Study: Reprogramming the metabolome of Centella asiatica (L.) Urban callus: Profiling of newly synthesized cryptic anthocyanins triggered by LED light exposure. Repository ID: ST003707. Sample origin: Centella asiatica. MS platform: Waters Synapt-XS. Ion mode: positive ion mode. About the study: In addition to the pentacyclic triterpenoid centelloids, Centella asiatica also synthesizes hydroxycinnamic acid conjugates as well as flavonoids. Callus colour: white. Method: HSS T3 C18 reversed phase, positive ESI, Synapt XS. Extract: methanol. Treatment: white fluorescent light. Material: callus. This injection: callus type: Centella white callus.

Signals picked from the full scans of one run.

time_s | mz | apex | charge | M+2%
414 | 371.296 | 5.8e2 | 1 | -
414 | 379.165 | 4.7e2 | 1 | -
414 | 227.161 | 5.0e2 | - | -
414 | 417.119 | 4.0e2 | - | -
414 | 223.116 | 3.7e2 | - | -
414 | 425.187 | 3.6e2 | - | -
414 | 231.072 | 2.5e2 | - | -
415 | 238.088 | 1.9e2 | - | -
415 | 379.159 | 4.2e2 | - | -
415 | 354.315 | 2.0e2 | - | -
416 | 452.166 | 2.3e2 | - | -
416 | 377.112 | 1.9e2 | - | -
416 | 167.131 | 2.5e2 | - | -
417 | 247.187 | 2.1e2 | - | -
417 | 195.133 | 4.4e2 | - | -
417 | 288.086 | 2.5e2 | - | -
418 | 356.135 | 2.9e2 | - | -
418 | 147.058 | 4.8e2 | - | -
419 | 158.111 | 2.1e2 | - | -
419 | 194.139 | 2.2e2 | - | -
420 | 261.151 | 5.2e2 | - | -
420 | 426.223 | 2.0e2 | - | -
420 | 301.147 | 2.9e2 | - | -
421 | 194.135 | 2.1e2 | - | -
421 | 475.236 | 2.4e2 | - | -
421 | 389.146 | 2.0e2 | - | -
422 | 302.236 | 5.2e2 | - | -
422 | 384.181 | 3.7e2 | - | -
422 | 384.188 | 3.4e2 | - | -
422 | 507.216 | 2.5e2 | - | -
422 | 191.011 | 2.2e2 | - | -
423 | 229.178 | 2.1e2 | - | -
424 | 217.175 | 4.3e2 | - | -
424 | 247.190 | 3.1e2 | - | -
424 | 354.320 | 2.5e2 | - | -
424 | 385.153 | 5.2e2 | - | -
424 | 171.165 | 3.5e2 | - | -
424 | 158.017 | 3.0e2 | - | -
425 | 431.257 | 2.9e2 | 1 | -
425 | 402.189 | 2.8e2 | - | -
